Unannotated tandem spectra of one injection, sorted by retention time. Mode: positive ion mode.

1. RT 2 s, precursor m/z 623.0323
[623.0324:808]
[559.0157:31]
[558.0144:322]
[541.0084:137]
[540.0070:999]
[478.9825:49]
[477.9893:404]
[476.9930:32]
[475.9931:242]
[457.9841:71]
[455.9844:205]
[415.9716:142]
[414.9581:38]
[413.9768:146]
[395.9655:47]
[393.9697:236]
[373.9645:40]
[353.9503:53]
[351.9567:102]
[333.9470:44]
[331.9542:134]
[329.9614:39]
[311.9406:32]
[309.9526:43]
[291.9395:41]
[290.9279:49]
[289.9433:92]
[287.9478:43]
[274.9290:36]
[269.9369:47]
[248.9816:30]
[204.9720:30]
[168.0027:31]
[125.9910:46]

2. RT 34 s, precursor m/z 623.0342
[623.0317:910]
[559.0226:53]
[558.0143:304]
[541.0059:101]
[540.0058:999]
[478.9871:42]
[477.9866:481]
[477.9078:33]
[475.9956:240]
[457.9823:60]
[455.9863:172]
[416.9570:60]
[415.9653:103]
[413.9726:147]
[393.9688:257]
[391.9674:37]
[373.9671:56]
[353.9486:43]
[352.9442:50]
[351.9589:84]
[333.9549:72]
[331.9529:132]
[329.9499:35]
[309.9522:36]
[291.9361:45]
[290.9301:42]
[289.9453:70]
[287.9483:37]
[274.9248:33]
[269.9407:41]
[245.9359:40]
[125.9929:37]

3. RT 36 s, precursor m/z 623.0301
[623.0283:963]
[559.0232:47]
[558.0174:348]
[557.9178:41]
[541.0089:114]
[540.0056:999]
[478.9754:48]
[477.9889:377]
[475.9922:177]
[457.9817:53]
[455.9875:229]
[416.9549:55]
[415.9721:196]
[414.9700:32]
[413.9733:164]
[411.9768:45]
[395.9626:48]
[393.9686:231]
[391.9729:43]
[373.9649:44]
[353.9546:53]
[352.9401:33]
[351.9574:68]
[333.9482:40]
[331.9517:144]
[329.9546:54]
[311.9466:54]
[292.9236:38]
[291.9385:59]
[290.9312:44]
[289.9406:66]
[287.9478:43]
[204.9734:47]

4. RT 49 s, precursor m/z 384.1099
[346.1844:49]
[327.0984:52]
[297.1153:44]
[261.0403:39]
[254.0641:65]
[253.0744:186]
[252.0703:999]
[251.9952:44]
[236.0888:43]
[234.0626:215]
[234.0393:106]
[233.9994:51]
[226.0783:55]
[216.0570:48]
[214.0665:47]
[206.0657:99]
[199.0626:51]
[192.0445:190]
[191.1469:66]
[188.0586:207]
[184.0772:48]
[181.0971:40]
[177.0674:42]
[174.0812:51]
[172.1474:41]
[172.0817:42]
[162.0758:148]
[153.1057:41]
[149.0749:40]
[137.0076:41]
[136.0580:155]
[126.0569:66]
[120.0893:66]

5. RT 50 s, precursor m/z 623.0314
[623.0315:951]
[559.0181:46]
[558.0197:388]
[541.0103:140]
[540.0049:999]
[478.9793:57]
[477.9886:385]
[475.9927:292]
[457.9874:53]
[455.9872:190]
[415.9730:157]
[413.9794:141]
[411.9801:35]
[395.9619:50]
[393.9686:256]
[373.9639:64]
[354.9386:38]
[353.9584:58]
[352.9511:38]
[351.9593:111]
[349.9626:36]
[333.9469:39]
[331.9493:130]
[329.9563:49]
[311.9469:42]
[291.9386:46]
[289.9445:85]
[287.9481:47]
[269.9376:42]
[248.9811:43]
[245.9358:34]
[125.9894:35]

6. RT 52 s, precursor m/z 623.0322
[623.0313:857]
[559.0145:42]
[558.0159:355]
[541.0059:135]
[540.0067:999]
[494.0074:37]
[478.9875:64]
[477.9884:393]
[476.9921:34]
[475.9951:250]
[457.9833:69]
[455.9854:204]
[416.9590:35]
[415.9730:149]
[413.9747:180]
[395.9638:53]
[393.9689:223]
[391.9722:40]
[373.9599:37]
[371.9696:32]
[353.9561:64]
[351.9575:85]
[349.9653:32]
[333.9501:43]
[331.9514:148]
[329.9581:54]
[311.9495:41]
[291.9354:53]
[290.9271:34]
[289.9416:70]
[287.9486:62]
[248.9778:34]
[247.9290:45]
[125.9907:43]

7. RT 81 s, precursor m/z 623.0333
[623.0322:902]
[559.0143:41]
[558.0187:317]
[541.0052:122]
[540.0062:999]
[478.9882:49]
[477.9892:413]
[476.9977:34]
[475.9951:243]
[457.9817:60]
[455.9858:206]
[416.9590:35]
[415.9714:141]
[414.9631:32]
[413.9756:147]
[395.9643:47]
[394.9613:31]
[393.9677:243]
[391.9760:31]
[373.9604:35]
[371.9707:32]
[353.9568:40]
[352.9433:35]
[351.9590:89]
[333.9467:39]
[331.9520:137]
[329.9581:44]
[311.9474:32]
[309.9524:39]
[291.9416:42]
[290.9274:52]
[289.9431:89]
[287.9456:35]
[274.9327:31]
[269.9378:58]
[125.9933:57]

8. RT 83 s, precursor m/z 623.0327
[623.0334:875]
[559.0156:36]
[558.0158:384]
[541.0098:145]
[540.0057:999]
[478.9892:60]
[477.9879:442]
[475.9937:252]
[457.9845:73]
[455.9865:215]
[415.9723:146]
[413.9753:187]
[395.9661:47]
[393.9686:225]
[391.9789:36]
[373.9634:42]
[371.9667:32]
[353.9536:43]
[352.9446:33]
[351.9574:101]
[333.9468:56]
[331.9536:132]
[329.9582:59]
[309.9506:36]
[291.9420:35]
[290.9284:39]
[289.9431:77]
[287.9471:46]
[269.9364:55]
[248.9790:32]
[245.9373:31]
[125.9906:38]

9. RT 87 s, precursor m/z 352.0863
[352.0855:49]
[326.0605:42]
[324.0650:101]
[319.1123:42]
[304.1378:41]
[296.0570:59]
[270.0885:64]
[269.0482:57]
[265.0638:39]
[260.0517:55]
[244.0501:233]
[243.0469:179]
[242.0503:999]
[237.0338:46]
[236.0838:111]
[235.0838:91]
[234.0830:337]
[234.0015:50]
[225.0287:65]
[224.0353:113]
[224.0060:39]
[221.0379:56]
[218.0700:38]
[217.0717:146]
[216.0732:259]
[216.0467:90]
[212.0366:38]
[207.0320:40]
[205.0462:40]
[199.0612:47]
[194.0583:57]
[189.0729:43]
[188.0613:70]
[188.0436:46]
[164.0468:55]
[162.0366:45]

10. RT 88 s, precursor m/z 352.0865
[324.0603:69]
[320.1310:46]
[306.0647:51]
[296.0513:52]
[287.0594:54]
[276.1136:62]
[270.0823:49]
[258.0366:45]
[257.9852:39]
[257.0988:54]
[244.0466:173]
[243.0545:337]
[242.0511:999]
[241.9788:70]
[235.0793:151]
[234.0829:247]
[234.0516:52]
[224.0387:107]
[218.0709:75]
[217.0662:49]
[216.0702:272]
[216.0430:42]
[214.0563:39]
[208.1030:48]
[206.0470:93]
[206.0282:73]
[205.0605:53]
[192.0125:44]
[188.0769:40]
[163.0307:41]
[154.0663:41]
[152.0824:38]
[136.0773:49]
[120.0725:71]
[118.0663:53]
[110.0462:39]

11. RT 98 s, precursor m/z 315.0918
[305.0734:108]
[287.0726:140]
[277.0938:100]
[277.0453:100]
[261.0829:141]
[259.0662:187]
[259.0352:154]
[235.0845:116]
[234.0893:110]
[233.0887:200]
[233.0547:169]
[231.0357:430]
[223.0650:288]
[221.0296:102]
[215.0705:124]
[215.0507:148]
[207.0541:253]
[206.0603:280]
[205.0548:999]
[203.0382:115]
[195.0405:100]
[195.0151:105]
[187.0423:159]
[180.0795:226]
[179.0770:589]
[177.0597:298]
[172.0490:115]
[169.0479:561]
[161.0662:192]
[159.0522:206]
[153.0270:109]
[151.0447:525]
[151.0053:108]
[149.0307:151]
[133.0358:143]
[101.0245:126]

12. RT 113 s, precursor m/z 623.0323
[623.0316:830]
[559.0186:43]
[558.0165:346]
[541.0068:109]
[540.0052:999]
[494.0041:34]
[478.9839:49]
[477.9906:366]
[475.9907:224]
[457.9805:56]
[455.9882:196]
[416.9603:35]
[415.9715:163]
[414.9640:36]
[413.9761:174]
[411.9783:32]
[395.9649:38]
[393.9691:231]
[391.9684:31]
[373.9616:44]
[353.9565:57]
[352.9382:41]
[351.9603:79]
[349.9605:40]
[333.9511:43]
[331.9546:120]
[311.9474:37]
[309.9520:40]
[291.9347:42]
[290.9234:48]
[289.9417:85]
[287.9451:35]
[274.9316:35]
[269.9382:40]
[245.9397:45]
[125.9919:50]

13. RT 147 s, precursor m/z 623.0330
[623.0330:907]
[559.0297:41]
[558.0154:310]
[541.0023:109]
[540.0057:999]
[478.9915:52]
[477.9882:389]
[475.9924:197]
[457.9802:51]
[455.9872:176]
[416.9589:43]
[415.9705:123]
[413.9729:141]
[395.9668:36]
[393.9691:208]
[391.9690:40]
[373.9636:48]
[353.9581:57]
[351.9572:89]
[349.9591:35]
[333.9527:45]
[331.9547:114]
[329.9563:39]
[291.9348:32]
[290.9303:53]
[289.9432:76]
[287.9469:42]
[269.9358:36]
[125.9905:34]

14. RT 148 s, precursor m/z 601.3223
[601.3264:111]
[407.2229:65]
[389.1622:343]
[371.1526:91]
[356.2037:55]
[304.1083:63]
[302.1310:999]
[302.0891:150]
[300.1862:97]
[300.1290:70]
[294.1335:67]
[288.1070:61]
[287.0815:60]
[284.1217:61]
[273.0767:61]
[266.1161:60]
[265.1156:56]
[264.1516:53]
[256.1196:119]
[242.1107:52]
[238.1197:101]
[215.0967:68]
[213.1607:149]
[210.1232:123]
[205.0834:219]
[197.0811:78]
[186.1560:56]
[185.1618:221]
[185.0910:297]
[176.0660:63]
[170.0911:50]
[169.1036:254]
[169.0877:169]
[157.0894:129]
[141.0984:105]
[96.0449:55]

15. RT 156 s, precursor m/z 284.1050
[282.1195:89]
[242.1421:97]
[227.1435:146]
[225.1443:89]
[223.1491:97]
[222.0786:92]
[221.0303:174]
[220.0569:129]
[212.0974:87]
[211.1158:82]
[210.0807:100]
[203.0280:117]
[196.1078:119]
[195.1490:102]
[194.0747:133]
[194.0546:85]
[193.0416:255]
[192.1169:92]
[191.0819:164]
[190.0865:82]
[190.0425:123]
[181.0826:115]
[175.1028:98]
[165.0564:103]
[165.0100:112]
[162.0531:90]
[158.0737:95]
[158.0088:95]
[147.0432:90]
[142.0787:130]
[140.0748:89]
[139.0067:244]
[138.0214:85]
[137.0141:999]
[136.9871:172]
[125.0190:79]

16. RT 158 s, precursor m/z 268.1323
[255.1382:642]
[255.1171:390]
[254.1290:507]
[253.1197:999]
[252.1129:396]
[242.1599:342]
[240.1176:337]
[239.1100:358]
[228.1001:307]
[227.1048:646]
[226.0990:413]
[224.1050:304]
[223.1208:398]
[222.0827:451]
[213.0869:396]
[209.0943:322]
[207.0335:386]
[203.0784:312]
[200.0954:426]
[196.0383:319]
[187.0932:533]
[182.0862:312]
[178.0551:342]
[170.0582:312]
[168.1068:314]
[159.0701:383]
[154.0325:307]
[150.0615:380]
[146.0914:294]
[142.0726:353]
[138.0862:302]
[137.1094:312]
[136.0735:459]
[130.0483:307]
[120.0828:386]
[108.0808:327]

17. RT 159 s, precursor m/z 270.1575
[270.1589:999]
[268.1416:312]
[253.1140:31]
[252.1179:16]
[242.1266:28]
[240.1072:16]
[229.1160:26]
[228.1389:17]
[228.1111:38]
[228.0858:16]
[227.1028:23]
[227.0746:13]
[226.0914:20]
[225.1204:14]
[212.1313:14]
[201.1260:13]
[200.0997:17]
[196.0952:17]
[196.0548:21]
[196.0263:13]
[195.1465:15]
[195.1215:17]
[192.1021:13]
[185.0833:13]
[177.0593:16]
[167.0503:13]
[164.0416:12]
[163.0347:12]
[150.0518:21]
[140.0830:28]
[139.0499:12]
[137.0602:15]
[120.0826:20]
[118.0641:13]
[114.0675:14]
[109.0684:16]

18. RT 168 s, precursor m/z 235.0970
[235.1009:72]
[220.0806:115]
[208.0728:113]
[207.0665:88]
[206.0742:183]
[204.0534:51]
[192.1120:200]
[192.0146:44]
[189.0759:43]
[189.0465:101]
[188.0736:110]
[179.0593:256]
[177.0470:47]
[176.0712:41]
[175.0617:116]
[174.0587:87]
[171.1040:43]
[170.0903:47]
[166.0982:72]
[164.1199:87]
[163.0310:133]
[160.0724:75]
[154.0748:67]
[154.0479:44]
[153.0639:86]
[152.0229:172]
[151.0279:66]
[150.1181:42]
[146.0526:46]
[142.0719:69]
[140.0852:46]
[140.0245:53]
[138.0124:50]
[133.0531:39]
[127.0162:39]
[125.0145:999]

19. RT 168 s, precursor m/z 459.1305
[440.1235:43]
[393.1737:46]
[371.1093:45]
[327.0819:140]
[325.1145:52]
[297.1147:41]
[283.1033:51]
[249.1154:41]
[248.0993:39]
[240.0885:70]
[237.1022:47]
[231.1100:53]
[230.1407:40]
[224.0991:39]
[219.1223:50]
[209.0307:112]
[209.0028:42]
[208.0308:999]
[205.0475:49]
[201.1034:59]
[201.0805:58]
[199.1036:41]
[192.1067:52]
[187.0819:41]
[185.0898:54]
[184.0338:58]
[183.1550:43]
[183.0474:74]
[182.0492:722]
[182.0126:68]
[179.0755:51]
[169.1202:41]
[158.1129:55]
[156.0839:42]
[125.0154:45]
[114.0580:53]

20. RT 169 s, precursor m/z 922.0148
[922.0183:999]
[789.9786:18]
[767.3984:14]
[729.7196:12]
[685.7375:14]
[677.9706:41]
[649.2488:19]
[633.1304:14]
[619.2021:15]
[566.2629:13]
[563.2372:19]
[472.1920:12]
[441.0954:13]
[439.2001:12]
[355.1756:12]
[316.1228:12]
[306.1047:13]
[272.1262:21]
[248.1186:14]
[227.1147:21]
[208.0014:15]
[147.1130:12]

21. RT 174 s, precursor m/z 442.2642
[317.0997:57]
[297.1472:56]
[296.1578:270]
[257.0874:58]
[254.1145:51]
[252.1675:133]
[250.1562:58]
[250.0875:60]
[238.1159:50]
[227.0776:61]
[226.0823:999]
[226.0484:115]
[216.1166:64]
[214.0801:315]
[213.1318:53]
[213.0843:55]
[212.0970:58]
[211.1291:52]
[208.0708:291]
[196.1084:96]
[196.0617:55]
[183.1086:63]
[182.0916:820]
[182.0480:76]
[181.0734:51]
[180.0777:221]
[168.0753:64]
[165.0449:47]
[151.0543:46]
[147.1151:63]
[142.0909:62]
[140.0920:44]
[139.0341:78]
[130.0845:269]
[129.0549:43]
[98.0975:62]

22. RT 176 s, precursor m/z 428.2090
[428.2151:80]
[418.2114:55]
[417.2086:81]
[285.1543:59]
[285.1031:52]
[271.1057:66]
[254.1353:55]
[245.1333:64]
[236.0591:59]
[230.1491:65]
[230.0913:70]
[226.0856:101]
[215.0863:76]
[212.0922:68]
[211.0794:69]
[198.1189:75]
[185.0753:100]
[184.0734:999]
[182.0663:108]
[182.0440:101]
[180.0623:100]
[171.0966:53]
[169.0835:52]
[167.0814:54]
[166.0515:74]
[165.0531:59]
[158.1189:90]
[152.0235:55]
[144.0828:213]
[139.0500:83]
[138.0517:99]
[136.0763:57]
[133.0943:69]
[124.9978:72]
[104.1082:222]
[104.0850:62]

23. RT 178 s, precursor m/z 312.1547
[268.1021:47]
[267.1304:57]
[267.0976:74]
[247.1303:47]
[243.0823:88]
[242.0783:999]
[240.0547:43]
[239.0795:96]
[237.1239:48]
[224.0654:162]
[221.0926:66]
[219.0443:40]
[214.0828:51]
[209.1317:64]
[198.0882:109]
[196.0726:226]
[191.0668:66]
[181.0944:78]
[181.0715:74]
[180.0768:994]
[178.0528:40]
[171.0452:40]
[169.0794:65]
[168.0787:690]
[168.0346:40]
[163.0852:52]
[161.0714:39]
[152.0785:47]
[152.0452:52]
[150.0566:58]
[140.0806:63]
[123.0540:48]
[121.0760:82]
[110.0365:78]
[98.0356:42]
[97.0279:186]

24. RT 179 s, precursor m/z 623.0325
[623.0327:959]
[559.0113:53]
[558.0179:319]
[541.0038:140]
[540.0049:999]
[478.9820:41]
[477.9906:452]
[475.9961:270]
[457.9824:66]
[455.9867:216]
[416.9558:40]
[415.9703:170]
[413.9776:139]
[395.9644:62]
[393.9690:261]
[373.9641:45]
[371.9650:34]
[354.9390:35]
[353.9551:49]
[352.9497:35]
[351.9635:98]
[333.9497:45]
[332.9407:38]
[331.9541:156]
[329.9572:43]
[309.9552:39]
[291.9359:40]
[290.9295:53]
[289.9405:91]
[287.9472:101]
[274.9315:33]
[269.9357:57]
[248.9820:33]
[125.9918:66]

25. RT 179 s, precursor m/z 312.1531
[267.1434:61]
[267.0936:106]
[249.0861:81]
[243.0829:235]
[242.0764:986]
[240.1145:58]
[239.1015:61]
[237.1118:55]
[224.0610:96]
[221.0882:142]
[220.0620:55]
[214.0851:98]
[210.1314:54]
[205.0941:54]
[203.0861:66]
[201.1078:57]
[198.0812:93]
[196.0715:201]
[196.0393:89]
[187.0883:68]
[181.0819:178]
[180.0769:999]
[178.0603:78]
[175.0773:81]
[170.0799:59]
[169.0759:119]
[168.0766:912]
[166.0860:68]
[163.0889:196]
[159.0923:64]
[140.0835:103]
[139.0474:73]
[110.0346:69]
[108.0550:61]
[98.0318:58]
[97.0288:191]

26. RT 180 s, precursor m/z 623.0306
[623.0317:963]
[602.0280:33]
[559.0230:38]
[558.0183:330]
[541.0124:130]
[540.0049:999]
[478.9940:36]
[477.9879:420]
[475.9919:217]
[457.9841:59]
[455.9872:207]
[416.9610:40]
[415.9741:148]
[413.9799:163]
[411.9823:37]
[395.9694:37]
[393.9704:271]
[373.9727:40]
[371.9687:35]
[353.9557:44]
[352.9440:39]
[351.9609:90]
[349.9670:36]
[333.9513:45]
[331.9516:131]
[329.9558:36]
[309.9539:41]
[291.9407:46]
[290.9253:38]
[289.9429:82]
[287.9467:48]
[274.9299:38]
[269.9393:54]
[245.9349:34]
[204.9758:36]

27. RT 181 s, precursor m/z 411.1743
[409.1404:65]
[301.0769:75]
[299.0946:66]
[296.1582:69]
[290.0676:65]
[288.1119:84]
[287.1058:69]
[277.1282:63]
[275.0804:82]
[264.1070:74]
[261.0990:68]
[257.0977:88]
[250.1104:85]
[248.0543:66]
[243.1038:73]
[226.0873:89]
[220.0972:74]
[216.0959:61]
[212.0922:91]
[208.0627:101]
[206.0758:71]
[198.0877:73]
[194.0815:112]
[192.0634:66]
[186.0818:73]
[185.0817:74]
[184.0715:999]
[182.0933:65]
[180.0672:155]
[178.0956:60]
[166.0786:82]
[166.0504:316]
[138.0544:304]
[130.0802:63]
[124.9909:96]
[104.1073:313]

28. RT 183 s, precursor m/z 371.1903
[371.1923:36]
[301.1170:92]
[297.0840:37]
[296.1646:64]
[286.1486:41]
[284.0850:53]
[283.1043:36]
[257.0898:79]
[255.1080:51]
[253.1020:43]
[239.0924:43]
[238.0857:194]
[237.0932:46]
[227.0893:98]
[226.0821:999]
[220.1097:40]
[214.0803:364]
[210.0559:33]
[209.0800:70]
[208.0732:294]
[206.0939:33]
[197.1129:58]
[197.0719:58]
[196.0729:292]
[188.0719:54]
[183.0965:38]
[182.0930:427]
[180.0758:485]
[176.0902:36]
[169.0829:48]
[168.0752:247]
[156.0706:82]
[154.0626:34]
[139.0486:55]
[107.0896:33]
[97.0282:45]

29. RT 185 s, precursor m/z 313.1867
[243.1037:175]
[242.0774:48]
[227.0858:39]
[226.0813:392]
[211.1826:51]
[208.0678:73]
[197.1029:40]
[196.0710:120]
[182.0899:120]
[181.0792:99]
[180.0771:999]
[168.0812:49]
[168.0623:36]
[156.0770:238]
[112.1130:44]
[97.0312:38]

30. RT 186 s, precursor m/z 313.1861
[311.1357:73]
[275.1252:48]
[269.0840:79]
[244.1084:68]
[243.1073:270]
[242.0794:45]
[227.0895:83]
[226.0822:345]
[214.0844:50]
[211.1730:68]
[210.0851:62]
[208.0725:79]
[197.0990:59]
[197.0670:66]
[196.0716:201]
[195.0921:55]
[183.0938:72]
[182.0939:102]
[181.0735:152]
[180.0774:999]
[180.0372:100]
[178.0526:50]
[168.0803:79]
[164.0703:43]
[164.0508:55]
[157.0468:61]
[156.1053:48]
[156.0762:276]
[153.0653:43]
[152.0866:49]
[150.0929:44]
[140.0838:55]
[138.0920:58]
[121.0709:47]
[112.1116:87]
[97.0295:188]

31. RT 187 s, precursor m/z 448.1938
[379.1140:44]
[378.1142:112]
[332.1078:69]
[227.0812:100]
[226.0820:999]
[209.0726:54]
[208.0714:353]
[194.0694:35]
[183.0961:46]
[182.0911:237]
[181.0767:52]
[180.0762:410]
[180.0370:42]
[156.0755:38]
[153.0408:117]
[97.0287:49]

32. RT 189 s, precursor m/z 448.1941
[400.1579:42]
[387.1120:38]
[379.1191:57]
[378.1133:84]
[360.1425:36]
[348.1395:38]
[347.1150:39]
[332.1111:77]
[302.0961:45]
[296.1573:52]
[290.1559:42]
[288.0967:40]
[255.1115:44]
[245.1343:36]
[242.1187:43]
[241.0706:41]
[227.0844:158]
[226.0813:999]
[225.0563:53]
[224.1404:79]
[223.0482:34]
[212.0970:36]
[209.0766:70]
[208.0702:401]
[204.0851:36]
[196.0690:35]
[194.0783:37]
[182.0933:356]
[181.0822:90]
[180.0752:515]
[157.0613:39]
[153.0355:88]
[152.0444:36]
[138.0912:36]
[138.0552:52]
[97.0276:48]

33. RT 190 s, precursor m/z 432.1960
[432.1984:61]
[416.1594:41]
[296.1665:134]
[290.0457:57]
[286.1287:45]
[283.1083:40]
[272.0665:38]
[253.0903:91]
[252.1732:76]
[251.1134:50]
[241.0258:69]
[227.0834:144]
[227.0539:43]
[226.0821:999]
[209.0928:74]
[208.0703:421]
[207.0582:66]
[183.1153:48]
[183.0925:82]
[182.0922:637]
[181.0938:65]
[180.0749:321]
[180.0386:39]
[172.1345:75]
[165.0787:43]
[164.0691:43]
[159.0701:50]
[158.1192:38]
[150.0624:42]
[140.0681:48]
[139.0529:67]
[137.0449:256]
[130.0848:43]
[112.0778:43]
[107.0485:54]
[97.0288:54]

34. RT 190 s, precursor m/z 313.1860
[244.1090:30]
[243.1071:207]
[227.0851:46]
[226.0821:380]
[208.0728:87]
[197.1041:47]
[196.0726:110]
[182.0919:120]
[181.0771:86]
[180.0763:999]
[168.0761:101]
[156.0771:291]
[139.0506:30]
[97.0277:101]

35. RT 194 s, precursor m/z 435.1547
[360.1292:58]
[291.0456:41]
[290.0396:306]
[274.0641:39]
[262.0479:48]
[257.0941:38]
[226.0803:44]
[209.0736:87]
[208.0725:471]
[183.0962:149]
[182.0925:999]
[180.0736:117]
[137.0434:42]
[97.0281:69]

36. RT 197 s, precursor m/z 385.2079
[296.1600:140]
[252.1668:38]
[250.1587:35]
[227.0883:109]
[226.0817:999]
[215.0847:34]
[214.0818:238]
[209.0728:45]
[208.0706:280]
[196.0705:118]
[183.0983:58]
[182.0909:609]
[181.0837:37]
[180.0755:284]
[168.0761:250]
[156.0764:37]
[114.0541:33]
[97.0297:92]

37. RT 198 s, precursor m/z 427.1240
[420.0917:31]
[297.1208:73]
[289.0828:44]
[253.0899:39]
[252.0968:30]
[251.0928:161]
[233.0795:45]
[224.0664:166]
[223.0729:142]
[222.0664:999]
[222.0265:93]
[216.1245:52]
[214.0851:106]
[208.0686:86]
[207.0743:53]
[206.0743:242]
[205.0513:89]
[204.0561:66]
[196.0783:32]
[195.0379:41]
[194.0343:74]
[191.0397:34]
[189.0459:34]
[186.0838:57]
[184.0703:32]
[182.0859:43]
[180.0628:61]
[177.0719:34]
[171.1057:48]
[170.0987:41]
[168.0799:80]
[167.0676:32]
[138.0579:48]
[138.0165:33]
[97.0852:31]

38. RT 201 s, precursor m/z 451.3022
[359.2595:44]
[359.2331:42]
[319.0953:45]
[287.0570:33]
[270.0799:31]
[244.0984:30]
[241.0876:30]
[233.0335:35]
[230.0523:33]
[227.1087:31]
[226.1544:165]
[226.0768:53]
[216.0976:32]
[208.0694:107]
[183.0871:36]
[182.0957:47]
[158.0572:33]
[157.0797:100]
[157.0588:61]
[156.0760:999]

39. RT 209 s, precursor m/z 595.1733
[522.1545:77]
[521.1406:66]
[520.1405:235]
[504.1529:35]
[452.0648:45]
[450.0623:104]
[434.0620:85]
[422.0671:188]
[406.0719:51]
[386.1165:31]
[385.1503:61]
[344.1099:150]
[316.0689:45]
[315.0763:368]
[312.1343:40]
[288.0509:30]
[284.1619:38]
[282.1310:32]
[278.1526:66]
[274.0324:148]
[252.1702:45]
[246.0358:172]
[242.0620:32]
[240.0446:144]
[214.0738:54]
[214.0462:53]
[213.0486:69]
[212.0487:999]
[208.0714:252]
[182.0896:67]
[181.0834:56]
[180.0763:145]
[141.0180:71]

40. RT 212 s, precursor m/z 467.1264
[313.1463:34]
[312.1378:207]
[284.1346:41]
[244.0570:42]
[243.0627:48]
[242.0585:500]
[226.0910:42]
[216.0639:48]
[215.0673:151]
[214.0640:999]
[208.0691:63]
[207.0529:30]
[182.0953:36]
[181.0859:41]
[180.0764:248]
[156.0755:45]
[97.0292:34]

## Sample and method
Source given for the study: animalia
Instrument: maXis
Preparation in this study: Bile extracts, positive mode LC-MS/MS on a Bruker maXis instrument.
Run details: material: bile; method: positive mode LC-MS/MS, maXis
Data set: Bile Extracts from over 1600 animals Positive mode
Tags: Bile Acids, Animals, Bile Salts
Accession: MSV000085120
